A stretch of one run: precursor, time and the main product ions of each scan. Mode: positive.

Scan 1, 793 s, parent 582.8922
mz 242.923 intensity 100 | mz 158.968 intensity 59 | mz 244.920 intensity 44 | mz 308.896 intensity 42 | mz 226.948 intensity 41 | mz 139.018 intensity 36 | mz 183.065 intensity 35 | mz 308.863 intensity 34 | mz 106.954 intensity 32 | mz 325.048 intensity 31 | mz 354.146 intensity 31 | mz 378.179 intensity 31 | mz 356.168 intensity 29 | mz 347.247 intensity 29 | mz 375.795 intensity 28 | mz 525.154 intensity 28 | mz 416.883 intensity 27 | mz 519.232 intensity 27

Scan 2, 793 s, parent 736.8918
mz 226.946 intensity 100 | mz 523.588 intensity 62 | mz 242.924 intensity 52 | mz 362.922 intensity 43 | mz 522.616 intensity 37 | mz 226.968 intensity 37 | mz 383.206 intensity 34 | mz 413.194 intensity 32 | mz 230.242 intensity 32 | mz 405.206 intensity 31 | mz 327.277 intensity 29 | mz 365.289 intensity 29 | mz 518.407 intensity 28 | mz 521.425 intensity 28 | mz 605.130 intensity 28 | mz 378.900 intensity 27 | mz 702.862 intensity 27 | mz 734.425 intensity 27

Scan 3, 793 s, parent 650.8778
mz 242.925 intensity 100 | mz 288.927 intensity 48 | mz 226.947 intensity 40 | mz 310.919 intensity 36 | mz 649.354 intensity 34 | mz 101.069 intensity 33 | mz 174.936 intensity 31 | mz 423.841 intensity 29 | mz 228.948 intensity 27 | mz 291.121 intensity 26 | mz 565.353 intensity 26 | mz 240.902 intensity 26 | mz 260.899 intensity 26 | mz 279.190 intensity 26 | mz 630.493 intensity 26 | mz 648.365 intensity 26 | mz 449.357 intensity 25 | mz 243.927 intensity 25

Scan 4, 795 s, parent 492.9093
mz 220.934 intensity 100 | mz 288.919 intensity 55 | mz 214.912 intensity 41 | mz 451.913 intensity 33 | mz 205.083 intensity 30 | mz 316.765 intensity 30 | mz 292.889 intensity 30 | mz 279.176 intensity 29 | mz 305.204 intensity 28 | mz 305.134 intensity 28 | mz 336.801 intensity 28 | mz 151.148 intensity 27 | mz 416.814 intensity 27 | mz 255.131 intensity 27 | mz 382.888 intensity 27 | mz 304.821 intensity 26 | mz 364.186 intensity 26 | mz 206.992 intensity 26

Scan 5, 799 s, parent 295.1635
mz 140.915 intensity 100 | mz 158.924 intensity 76 | mz 176.936 intensity 62 | mz 214.916 intensity 57 | mz 186.919 intensity 57 | mz 232.929 intensity 46 | mz 249.934 intensity 45 | mz 224.923 intensity 44 | mz 106.061 intensity 40 | mz 158.961 intensity 39 | mz 174.891 intensity 39 | mz 202.172 intensity 37 | mz 233.937 intensity 36 | mz 156.891 intensity 34 | mz 172.893 intensity 34 | mz 214.128 intensity 33 | mz 170.897 intensity 31 | mz 204.938 intensity 31

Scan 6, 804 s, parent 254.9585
mz 158.923 intensity 100 | mz 110.102 intensity 40 | mz 133.075 intensity 39 | mz 203.939 intensity 39 | mz 107.085 intensity 38 | mz 210.939 intensity 38 | mz 101.949 intensity 37 | mz 145.964 intensity 37 | mz 168.926 intensity 35 | mz 95.972 intensity 35 | mz 138.915 intensity 35 | mz 195.910 intensity 35 | mz 201.926 intensity 35 | mz 156.971 intensity 34 | mz 161.993 intensity 33 | mz 112.921 intensity 32 | mz 167.921 intensity 31 | mz 176.934 intensity 31

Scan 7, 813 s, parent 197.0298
mz 174.984 intensity 100 | mz 156.966 intensity 96 | mz 167.916 intensity 42 | mz 136.923 intensity 40 | mz 137.964 intensity 40 | mz 138.968 intensity 39 | mz 134.930 intensity 36 | mz 177.900 intensity 36 | mz 122.946 intensity 35 | mz 145.038 intensity 35 | mz 158.965 intensity 33 | mz 192.985 intensity 33 | mz 89.940 intensity 32 | mz 143.947 intensity 31 | mz 150.956 intensity 31 | mz 165.990 intensity 31 | mz 120.952 intensity 30 | mz 175.980 intensity 30

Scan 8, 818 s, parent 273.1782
mz 234.955 intensity 100 | mz 216.947 intensity 63 | mz 198.929 intensity 52 | mz 216.871 intensity 44 | mz 220.941 intensity 41 | mz 134.943 intensity 39 | mz 144.899 intensity 39 | mz 176.900 intensity 37 | mz 252.955 intensity 36 | mz 109.104 intensity 35 | mz 234.931 intensity 35 | mz 182.933 intensity 33 | mz 137.098 intensity 33 | mz 166.909 intensity 29 | mz 218.040 intensity 29 | mz 192.935 intensity 27 | mz 132.972 intensity 26 | mz 262.854 intensity 26

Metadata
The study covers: Acropora, Porites
Mass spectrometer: maXis
Sample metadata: method: maXis qTOF positive mode; setting: Starbuck island; extract: 70% methanol; transect sample: D; material: coral or algae tissue disc
Project: Southern Line Islands Coral Interactions metabolome
Accession: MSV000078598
